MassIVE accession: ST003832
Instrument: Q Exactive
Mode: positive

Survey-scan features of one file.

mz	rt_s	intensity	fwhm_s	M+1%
443.059	367	9.8e4	28	-
559.149	367	9.1e4	36	-
313.175	367	7.4e4	36	-
190.050	367	5.9e4	73	-
140.053	367	5.2e4	13	-
260.076	367	4.9e4	15	-
165.087	368	3.5e5	10	-
293.097	368	3.5e5	12	-
282.118	368	2.9e5	22	-
203.066	368	1.8e5	15	-
311.108	368	1.5e5	40	-
427.099	368	1.0e5	12	-
409.089	368	9.7e4	16	-
138.055	368	9.0e4	30	-
202.180	368	8.0e4	101	-
528.119	368	6.9e4	22	-
190.071	368	5.3e4	57	-
132.077	368	5.3e4	41	-
590.173	370	1.5e5	33	28
193.144	370	4.2e4	13	-
123.040	371	5.1e4	25	-
204.087	373	2.8e5	87	-
494.100	373	7.0e4	69	-
341.155	373	6.6e4	34	-
557.150	373	6.5e4	24	-
244.079	373	6.4e4	51	-
526.121	373	5.7e4	41	-
499.129	373	5.6e4	54	-
217.107	373	5.5e4	145	-
376.087	373	5.1e4	10	-
257.113	373	4.5e4	18	-
178.159	373	4.2e4	10	-
515.079	374	6.2e4	33	-
327.103	376	7.8e4	60	-
438.123	376	7.1e4	42	-
176.092	376	4.7e4	12	-
275.073	377	8.6e4	47	-
517.180	377	5.3e4	47	-
358.197	377	4.8e4	18	-
146.081	377	4.4e4	51	-
